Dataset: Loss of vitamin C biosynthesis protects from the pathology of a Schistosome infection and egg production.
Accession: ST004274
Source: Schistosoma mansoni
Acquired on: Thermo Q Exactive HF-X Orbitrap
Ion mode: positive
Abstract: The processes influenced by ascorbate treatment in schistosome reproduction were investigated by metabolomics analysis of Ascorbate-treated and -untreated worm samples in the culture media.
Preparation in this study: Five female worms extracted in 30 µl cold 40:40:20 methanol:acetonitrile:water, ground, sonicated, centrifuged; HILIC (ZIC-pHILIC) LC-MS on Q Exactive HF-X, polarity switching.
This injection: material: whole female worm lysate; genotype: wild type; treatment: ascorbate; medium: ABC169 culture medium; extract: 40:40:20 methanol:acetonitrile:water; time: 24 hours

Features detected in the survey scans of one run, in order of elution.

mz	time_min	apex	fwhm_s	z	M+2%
98.984	3.29	3.0e5	20	-	-
212.103	3.29	2.4e5	14	-	-
213.094	3.29	1.7e5	7	-	-
79.990	3.31	1.9e6	39	-	-
127.123	3.31	1.9e6	7	-	-
346.330	3.31	1.8e6	14	1	-
130.159	3.31	1.6e6	14	-	-
119.083	3.31	1.4e6	39	-	-
105.042	3.31	1.4e6	8	-	-
231.170	3.31	1.2e6	25	-	-
281.098	3.31	2.9e5	11	-	-
100.112	3.31	2.6e5	36	-	-
77.871	3.31	2.0e5	8	-	-
546.398	3.31	1.8e5	22	-	-
221.169	3.33	1.4e6	15	2	-
400.377	3.33	1.1e6	18	1	-
117.749	3.33	6.1e5	11	-	-
74.097	3.33	5.0e5	23	-	-
864.646	3.33	3.9e5	18	-	-
830.566	3.33	3.0e5	26	-	-
332.206	3.33	2.6e5	9	-	-
169.133	3.33	2.2e5	27	-	-
314.341	3.33	2.2e5	12	-	-
354.078	3.33	2.1e5	11	-	-
639.288	3.34	9.5e5	15	-	-
195.076	3.34	3.7e5	23	-	-
199.180	3.34	2.4e5	10	-	-
421.270	3.34	2.3e5	14	-	-
588.356	3.34	2.3e5	13	-	-
527.315	3.34	1.4e5	16	-	-
601.332	3.36	2.6e6	18	1	-
188.070	3.36	1.6e6	17	-	-
623.314	3.36	1.4e6	17	1	-
77.860	3.36	2.0e5	31	-	-
187.126	3.36	1.8e5	12	-	-
271.318	3.36	1.4e5	8	-	-
111.091	3.36	1.2e5	10	-	-
118.063	3.38	1.3e6	16	-	-
565.311	3.38	4.8e5	26	-	-
146.081	3.38	1.6e5	9	-	-
328.320	3.38	1.4e5	8	-	-
306.305	3.40	3.5e5	24	-	-
212.237	3.40	2.2e5	17	-	-
189.073	3.42	2.7e5	8	-	-
235.171	3.42	2.5e5	7	-	-
247.166	3.44	1.5e6	19	-	-
372.346	3.44	1.1e6	21	1	-
123.116	3.44	6.2e5	8	-	-
526.312	3.44	5.4e5	11	-	-
262.179	3.44	5.0e5	16	-	-
555.291	3.44	4.1e5	15	-	-
313.273	3.44	3.9e5	9	-	-
258.169	3.44	2.8e5	17	-	-
645.296	3.44	2.6e5	13	-	-
316.211	3.44	2.4e5	10	-	-
640.292	3.44	2.1e5	13	-	-
346.310	3.44	1.7e5	18	-	-
342.372	3.44	1.2e5	8	-	-
342.307	3.46	7.7e5	18	-	-
559.323	3.46	5.8e5	11	-	-
587.353	3.46	5.2e5	17	-	-
81.070	3.46	2.4e5	15	-	-
118.122	3.48	1.3e6	15	-	-
441.331	3.48	4.0e5	16	-	-
298.309	3.48	3.8e5	10	-	-
638.307	3.48	3.1e5	9	-	-
573.302	3.48	2.7e5	16	-	-
397.414	3.48	2.6e5	10	-	-
303.198	3.48	2.1e5	16	-	-
99.055	3.50	7.9e5	46	-	-
415.351	3.52	3.2e5	8	-	-
248.169	3.52	2.6e5	11	-	-
158.154	3.52	1.4e5	9	-	-
119.152	3.53	1.6e5	6	-	-
208.154	3.53	1.3e5	7	-	-
318.299	3.55	1.5e6	17	-	-
302.195	3.55	1.1e6	19	-	-
256.299	3.55	4.5e5	22	1	-
136.021	3.55	2.6e5	15	-	-
124.039	3.55	2.3e5	13	-	-
502.372	3.55	2.2e5	13	-	-
560.325	3.55	2.2e5	16	-	-
253.190	3.57	5.2e5	16	-	-
329.148	3.57	2.0e5	16	-	-
419.274	3.57	1.8e5	16	-	-
94.929	3.57	1.4e5	13	-	-
82.052	3.59	1.9e5	10	-	-
159.112	3.59	1.0e5	11	-	-
295.102	3.61	1.3e5	22	-	-
359.072	3.63	2.0e5	14	-	-
100.075	3.63	1.1e5	10	-	-
319.303	3.65	2.9e5	21	-	-
80.049	3.65	1.5e5	10	-	-
208.169	3.65	1.4e5	18	-	-
235.171	3.65	1.1e5	9	-	-
72.081	3.65	1.0e5	8	-	-
458.345	3.67	1.7e5	27	-	-
464.142	3.67	1.3e5	9	-	-
146.117	3.67	1.3e5	9	-	-
246.186	3.69	8.9e5	16	-	-
84.081	3.69	5.7e5	17	-	-
118.425	3.69	4.0e5	6	-	-
223.063	3.69	2.4e5	13	-	-
344.315	3.69	2.0e5	24	-	-
744.589	3.69	1.6e5	9	-	-
446.119	3.69	1.1e5	10	-	-
227.211	3.71	3.0e5	13	-	-
401.336	3.71	2.6e5	8	-	-
353.116	3.71	2.4e5	10	-	-
102.091	3.73	2.1e6	16	-	-
245.190	3.73	2.6e5	19	-	-
111.055	3.73	2.3e5	34	-	-
70.065	3.73	1.7e5	40	-	-
122.081	3.73	1.6e5	13	-	-
319.258	3.74	2.4e6	14	1	-
128.107	3.74	2.7e5	8	-	-
117.034	3.74	1.8e5	9	-	-
313.142	3.74	1.8e5	13	-	-
203.176	3.74	1.6e5	11	-	-
76.039	3.74	1.3e5	23	-	-
202.183	3.78	1.1e6	10	-	-
118.062	3.80	2.6e6	10	-	-
119.083	3.80	1.0e6	5	-	-
202.232	3.80	3.4e5	18	-	-
402.178	3.82	1.9e5	50	-	-
355.069	3.82	1.8e5	21	-	-
121.039	3.84	5.0e5	7	-	-
101.071	3.84	3.7e5	7	-	-
654.330	3.84	1.9e5	31	-	-
295.164	3.84	1.9e5	9	-	-
1001.491	3.84	1.7e5	11	-	-
402.356	3.84	1.5e5	14	-	-
239.175	3.86	8.7e5	10	1	-
139.050	3.86	7.1e5	38	-	-
370.386	3.86	1.7e5	30	-	-
117.734	3.88	2.1e5	24	-	-
144.927	3.88	2.0e5	25	-	-
100.112	3.88	1.8e5	30	-	-
110.060	3.88	1.2e5	13	-	-
447.116	3.88	1.2e5	8	-	-
235.201	3.92	1.2e6	18	1	-
118.425	3.92	5.6e5	16	-	-
77.816	3.92	1.6e5	62	-	-
116.107	3.92	1.6e5	8	-	-
162.075	3.92	1.2e5	11	-	-
369.382	3.94	6.5e5	34	-	-
203.139	3.94	5.8e5	14	-	-
149.023	3.94	3.2e5	15	-	-
172.094	3.94	2.4e5	7	-	-
81.045	3.94	2.4e5	24	-	-
194.119	3.94	1.9e5	6	-	-
174.112	3.94	1.4e5	7	-	-
186.185	3.95	7.1e5	11	-	-
74.097	3.95	5.9e5	7	-	-
229.154	3.95	4.7e5	23	-	-
651.795	3.95	3.5e5	14	-	-
120.065	3.95	2.8e5	30	-	-
865.443	3.95	2.5e5	8	-	-
419.314	3.95	1.9e5	15	-	-
130.049	3.95	1.7e5	19	-	-
77.861	3.95	1.2e5	7	-	-
463.145	3.97	1.7e5	39	-	-
785.584	3.97	1.5e5	8	-	-
563.259	3.99	4.0e5	15	-	-
200.164	3.99	2.5e5	13	-	-
219.133	3.99	1.7e5	22	-	-
860.611	3.99	1.6e5	11	-	-
77.872	3.99	1.5e5	22	-	-
862.629	3.99	1.1e5	7	-	-
118.122	4.01	4.2e5	9	-	-
225.390	4.01	2.8e5	24	-	-
546.398	4.01	1.8e5	21	-	-
119.152	4.01	1.7e5	7	-	-
118.076	4.03	1.3e6	15	-	-
127.123	4.03	1.0e6	15	-	-
117.749	4.03	8.0e5	8	-	-
118.425	4.03	7.2e5	8	-	-
377.144	4.03	3.9e5	17	-	-
300.471	4.03	2.1e5	23	-	-
187.126	4.03	1.9e5	25	-	-
146.081	4.05	2.5e5	10	-	-
235.171	4.05	1.5e5	16	-	-
119.083	4.07	1.3e6	17	-	-
118.440	4.07	2.9e5	9	-	-
146.980	4.07	1.9e5	13	-	-
100.075	4.07	1.7e5	26	-	-
195.087	4.07	1.4e5	9	-	-
77.839	4.07	1.2e5	16	-	-
323.195	4.09	6.1e5	15	-	-
119.152	4.09	3.3e5	16	-	-
241.203	4.09	2.6e5	14	-	-
734.566	4.09	1.5e5	9	-	-
124.039	4.11	2.8e5	19	-	-
118.077	4.13	2.0e6	10	-	-
121.039	4.13	7.4e5	34	-	-
225.389	4.13	5.4e5	9	-	-
119.086	4.13	3.3e5	22	-	-
251.196	4.15	2.2e6	16	1	-
138.091	4.15	7.3e5	8	-	-
233.149	4.15	4.4e5	17	-	-
228.268	4.15	3.5e5	19	-	-
255.169	4.15	2.9e5	9	-	-
269.100	4.15	1.2e5	11	-	-
269.107	4.16	9.4e5	21	-	-
117.034	4.16	2.9e5	21	-	-
84.044	4.16	2.9e5	42	-	-
125.071	4.16	1.8e5	19	-	-
120.081	4.18	3.9e5	14	-	-
122.081	4.18	3.0e5	16	-	-
446.120	4.18	1.7e5	17	-	-
287.207	4.18	1.3e5	14	-	-
368.159	4.20	2.7e5	11	-	-
181.094	4.20	2.1e5	11	-	-
160.901	4.20	2.0e5	10	-	-
261.087	4.20	1.2e5	8	-	-
128.953	4.22	2.8e5	18	-	-
116.107	4.22	1.8e5	7	-	-
429.087	4.24	2.9e5	17	-	-
77.840	4.24	1.7e5	14	-	-
230.140	4.24	1.7e5	7	-	-
128.107	4.28	2.8e5	9	-	-
463.145	4.28	2.4e5	16	-	-
119.113	4.28	2.4e5	9	-	-
839.631	4.28	2.1e5	19	-	-
231.144	4.30	8.5e5	25	-	-
117.749	4.30	7.0e5	17	-	-
118.425	4.30	6.1e5	16	-	-
141.072	4.30	2.4e5	8	-	-
372.100	4.30	1.6e5	10	-	-
734.370	4.32	2.2e5	9	-	-
515.167	4.32	1.9e5	13	-	-
458.346	4.32	1.7e5	13	-	-
144.927	4.34	3.5e5	39	-	-
589.347	4.34	2.2e5	11	-	-
207.112	4.34	1.8e5	14	-	-
300.325	4.36	2.0e5	33	-	-
80.049	4.36	1.4e5	8	-	-
70.065	4.37	2.4e5	17	-	-
235.172	4.37	1.4e5	13	-	-
120.065	4.39	2.8e5	34	-	-
430.243	4.39	1.8e5	10	-	-
95.060	4.41	5.9e5	35	-	-
214.090	4.41	1.7e5	25	-	-
203.138	4.43	6.1e5	9	-	-
126.055	4.43	5.0e5	16	-	-
115.086	4.45	1.2e6	10	-	-
371.100	4.45	5.3e5	23	-	-
140.065	4.45	3.9e5	8	-	-
118.440	4.45	3.7e5	25	-	-
728.408	4.45	3.2e5	13	-	-
258.144	4.45	2.0e5	17	-	-
140.099	4.47	2.4e5	32	-	-
208.990	4.47	1.9e5	9	-	-
355.069	4.47	1.8e5	22	-	-
112.087	4.49	3.9e5	30	-	-
189.123	4.51	7.4e5	11	-	-
114.091	4.51	6.8e5	33	-	-
353.115	4.51	2.8e5	37	-	-
119.083	4.53	1.9e6	39	-	-
181.028	4.53	6.4e5	18	-	-
689.904	4.53	2.3e5	14	-	-
160.901	4.53	2.1e5	15	-	-
124.039	4.55	4.3e5	26	-	-
222.054	4.55	1.6e5	9	-	-
146.117	4.55	1.6e5	15	-	-
111.091	4.57	2.1e5	35	-	-
77.841	4.57	1.4e5	8	-	-
170.128	4.60	1.1e6	17	-	-
200.237	4.60	1.4e5	7	-	-
175.001	4.62	4.9e5	19	-	-
156.078	4.62	1.6e5	6	-	-
118.082	4.64	2.4e6	6	-	-
219.133	4.64	1.3e6	11	-	-
131.118	4.64	6.3e5	17	-	-
132.987	4.64	3.6e5	13	-	-
210.133	4.66	3.0e5	8	-	-
159.027	4.68	7.0e5	18	-	-
313.320	4.68	3.7e5	13	-	-
140.071	4.70	4.8e5	11	-	-
287.207	4.70	4.8e5	13	-	-
79.990	4.70	3.7e5	47	-	-
177.142	4.72	5.4e5	8	-	-
138.049	4.72	3.8e5	22	-	-
118.113	4.72	3.6e5	26	-	-
81.045	4.72	1.9e5	8	-	-
84.064	4.74	2.5e5	51	-	-
114.091	4.76	4.6e5	24	-	-
78.956	4.76	2.2e5	15	-	-
208.990	4.77	3.4e5	14	-	-
77.864	4.77	2.3e5	43	-	-
269.160	4.79	5.8e5	10	-	-
140.071	4.79	5.5e5	7	-	-
257.223	4.79	2.3e5	9	-	-
111.055	4.79	1.6e5	16	-	-
104.992	4.81	7.8e5	38	-	-
241.154	4.83	9.3e5	11	-	-
260.160	4.83	4.3e5	8	-	-
229.154	4.83	3.2e5	6	-	-
118.061	4.85	2.4e6	9	-	-
274.124	4.87	8.4e5	19	-	-
189.123	4.87	6.6e5	15	-	-
277.061	4.87	4.4e5	10	-	-
134.027	4.87	4.3e5	8	-	-
104.107	4.89	9.0e5	22	-	-
140.037	4.89	5.2e5	10	-	-
156.006	4.89	2.3e5	25	-	-
118.064	4.91	7.3e5	17	-	-
258.143	4.91	2.0e5	11	-	-
275.118	4.93	4.5e5	15	-	-
119.066	4.93	4.4e5	30	-	-
128.070	4.93	3.7e5	16	-	-
140.002	4.95	4.0e5	8	-	-
491.303	4.95	3.2e5	17	-	-
240.108	4.96	5.7e5	10	-	-
77.864	4.96	3.7e5	9	-	-
118.425	4.98	2.2e6	8	-	-
107.049	4.98	8.1e5	13	-	-
120.105	4.98	7.3e5	8	-	-
144.080	4.98	6.9e5	9	-	-
206.077	5.00	3.5e5	27	-	-
91.054	5.02	1.2e6	15	-	-
204.994	5.02	1.1e6	8	-	-
166.089	5.04	2.1e6	7	-	-
79.990	5.04	3.8e5	9	-	-
445.118	5.06	6.3e5	18	-	-
206.991	5.08	6.9e5	24	-	-
140.038	5.08	4.8e5	23	-	-
200.076	5.08	4.1e5	14	-	-
220.117	5.10	1.3e6	14	-	-
305.123	5.10	8.8e5	11	-	-
371.100	5.12	7.9e5	16	-	-
77.818	5.12	4.8e5	20	-	-
235.100	5.15	1.0e6	16	-	-
77.863	5.15	4.2e5	6	-	-
117.749	5.17	2.6e6	14	-	-
225.391	5.19	1.6e6	10	-	-
195.599	5.19	1.3e6	7	-	-
235.233	5.19	1.3e6	11	-	-
300.471	5.21	7.7e5	19	-	-
216.053	5.21	7.0e5	12	-	-
333.132	5.23	4.8e5	7	-	-
241.102	5.25	1.3e6	7	-	-
102.055	5.25	1.1e6	20	-	-
374.225	5.25	8.0e5	9	-	-
141.071	5.27	2.4e6	44	-	-
353.246	5.27	1.5e6	15	-	-
236.162	5.29	1.7e6	18	-	-
469.322	5.29	1.6e6	9	-	-
137.045	5.31	2.1e6	24	-	-
118.440	5.31	1.5e6	15	-	-
117.734	5.31	1.4e6	20	-	-
80.327	5.31	4.5e5	8	-	-
235.097	5.32	1.9e6	16	-	-
132.073	5.32	1.0e6	17	-	-
77.816	5.32	7.2e5	10	-	-
300.470	5.34	9.8e5	36	-	-
225.392	5.36	2.2e6	16	-	-
176.091	5.36	9.3e5	14	-	-
117.735	5.38	8.8e5	18	-	-
77.805	5.38	5.2e5	14	-	-
235.233	5.42	2.1e6	10	-	-
235.174	5.42	1.9e6	12	-	-
77.873	5.42	5.0e5	15	-	-
235.099	5.44	1.7e6	8	-	-
235.231	5.44	1.7e6	26	-	-
235.177	5.46	7.1e5	5	-	-
132.074	5.49	6.0e5	9	-	-
283.069	5.51	1.2e6	12	-	-
216.995	5.51	8.8e5	3	-	-
379.057	5.51	7.2e5	8	-	-
98.984	5.51	4.6e5	9	-	-
299.043	5.53	1.1e6	10	-	-
201.052	5.53	7.4e5	9	-	-
521.168	5.53	6.6e5	8	-	-
201.017	5.53	6.4e5	11	-	-
370.200	5.55	1.2e6	12	-	-
263.083	5.57	1.0e6	14	-	-
138.054	5.57	9.5e5	17	-	-
204.994	5.57	9.2e5	17	-	-
541.113	5.57	7.2e5	10	-	-
118.425	5.57	5.8e5	8	-	-
617.154	5.57	4.8e5	8	-	-
499.172	5.59	1.0e6	10	1	-
539.117	5.59	9.8e5	9	-	-
309.125	5.59	8.8e5	9	-	-
362.085	5.59	7.6e5	8	-	-
302.101	5.59	7.6e5	11	-	-
126.055	5.59	6.1e5	20	-	-
239.095	5.61	9.9e5	9	-	-
206.077	5.61	4.6e5	8	-	-
79.990	5.61	3.4e5	7	-	-
99.091	5.61	2.8e5	11	-	-
181.028	5.63	2.2e6	18	-	-
388.156	5.63	1.6e6	18	-	-
318.079	5.63	7.5e5	11	-	-
607.237	5.64	5.8e5	8	-	-
517.156	5.64	5.4e5	15	-	-
302.113	5.66	1.4e6	16	-	-
104.053	5.66	1.1e6	19	-	-
244.093	5.66	5.8e5	8	-	-
